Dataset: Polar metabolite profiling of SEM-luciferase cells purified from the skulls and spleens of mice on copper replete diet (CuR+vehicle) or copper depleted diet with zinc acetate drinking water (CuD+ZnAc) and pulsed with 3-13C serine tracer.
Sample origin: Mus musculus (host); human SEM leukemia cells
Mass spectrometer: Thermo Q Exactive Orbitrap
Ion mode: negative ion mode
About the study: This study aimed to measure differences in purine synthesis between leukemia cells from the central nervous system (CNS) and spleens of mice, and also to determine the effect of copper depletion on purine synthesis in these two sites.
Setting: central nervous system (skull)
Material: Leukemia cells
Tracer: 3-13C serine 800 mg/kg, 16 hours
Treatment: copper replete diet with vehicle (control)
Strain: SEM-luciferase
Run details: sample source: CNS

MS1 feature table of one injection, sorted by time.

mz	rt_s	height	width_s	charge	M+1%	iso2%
261.935	633	3.5e5	7	-	-	-
168.044	633	2.3e5	21	-	-	-
460.030	635	9.2e5	15	-	-	-
153.991	635	6.5e5	21	-	-	-
928.111	635	2.8e5	10	-	-	-
116.007	635	2.4e5	28	-	-	-
366.972	635	1.6e5	35	-	-	-
180.522	636	2.3e6	14	2	14	-
198.005	636	4.0e5	18	-	-	-
424.078	636	3.7e5	14	-	-	-
130.051	636	2.1e5	57	-	-	-
337.332	636	1.9e5	9	-	-	-
308.979	637	2.3e6	15	-	-	-
424.979	637	1.1e6	15	-	-	-
766.060	637	8.5e5	13	-	-	-
384.034	637	7.1e5	15	-	-	-
282.085	637	6.8e5	12	-	-	-
333.020	637	6.1e5	102	-	-	-
869.053	637	6.0e5	14	1	33	-
114.020	637	3.9e5	29	-	-	-
449.036	637	3.7e5	12	-	-	-
229.013	637	3.7e5	13	-	-	-
522.955	637	3.4e5	16	-	-	-
571.078	637	3.2e5	14	-	-	-
173.082	637	3.2e5	10	-	-	-
482.011	637	2.1e5	9	-	-	-
119.035	637	1.7e5	21	-	-	-
363.039	638	3.7e6	22	-	-	-
211.002	638	1.1e6	18	-	-	-
372.005	638	5.9e5	18	-	-	-
263.953	638	4.9e5	21	-	-	-
276.988	638	4.6e5	44	-	-	-
725.114	638	4.1e5	10	-	-	-
569.019	638	3.9e5	10	-	-	-
426.043	638	3.5e5	21	-	-	-
338.990	638	3.4e5	14	-	-	-
294.180	638	3.1e5	17	-	-	-
389.019	638	2.0e5	13	-	-	-
604.072	638	1.8e5	8	-	-	-
193.036	638	1.7e5	7	-	-	-
272.001	639	5.8e5	15	-	-	-
536.070	639	5.0e5	16	-	-	-
262.019	639	4.1e5	15	-	-	-
254.992	639	4.0e5	10	-	-	-
868.300	639	3.8e5	13	-	-	-
407.085	639	3.6e5	51	-	-	-
229.987	639	2.8e5	52	-	-	-
158.010	639	2.7e5	14	-	-	-
461.033	639	2.3e5	13	-	-	-
291.009	639	1.8e5	16	-	-	-
309.048	640	1.4e6	14	-	-	-
424.043	640	8.0e5	16	-	-	-
267.037	640	5.6e5	20	-	-	-
164.029	640	4.8e5	17	-	-	-
163.062	640	2.9e5	68	-	-	-
196.062	640	2.1e5	17	-	-	-
182.976	640	2.0e5	28	-	-	-
353.010	642	2.1e6	16	1	16	-
110.991	642	2.0e6	118	1	13	68
314.029	642	2.6e5	13	-	-	-
110.025	643	8.7e5	105	-	-	-
379.090	643	6.9e5	55	-	-	-
364.043	643	5.4e5	25	-	-	-
136.054	643	3.5e5	60	-	-	-
281.052	643	3.0e5	15	-	-	-
139.023	643	1.5e5	20	-	-	-
277.145	643	1.5e5	12	-	-	-
259.023	644	1.5e6	15	-	-	-
261.967	644	1.1e6	15	-	-	-
157.015	644	9.6e5	72	-	-	-
461.059	644	7.3e5	21	-	-	-
767.253	644	3.1e5	15	-	-	-
269.213	644	2.9e5	83	-	-	-
93.035	644	2.8e5	17	-	-	-
113.036	644	2.7e5	42	-	-	-
280.037	644	2.3e5	13	-	-	-
287.924	644	2.2e5	54	-	-	-
143.035	644	2.1e5	18	-	-	-
125.901	644	1.8e5	18	-	-	-
155.035	644	1.6e5	10	-	-	-
154.015	645	1.3e6	10	-	-	-
203.104	645	6.8e5	13	-	-	-
263.042	645	3.1e5	38	-	-	-
115.077	645	2.5e5	47	-	-	-
216.929	645	2.4e5	25	-	-	-
143.072	645	2.1e5	12	-	-	-
215.057	645	1.6e5	10	-	-	-
125.036	646	3.5e5	31	-	-	-
353.054	646	2.9e5	18	-	-	-
298.158	646	2.0e5	6	-	-	-
197.978	647	1.5e6	35	-	-	-
362.043	647	6.1e5	6	-	-	-
157.026	647	5.1e5	15	-	-	-
383.048	647	2.6e5	32	-	-	-
465.090	647	2.2e5	18	-	-	-
343.025	647	2.2e5	7	-	-	-
377.074	647	2.0e5	20	-	-	-
210.983	647	2.0e5	20	-	-	-
603.992	647	1.5e5	6	-	-	-
88.988	648	2.8e6	27	-	-	-
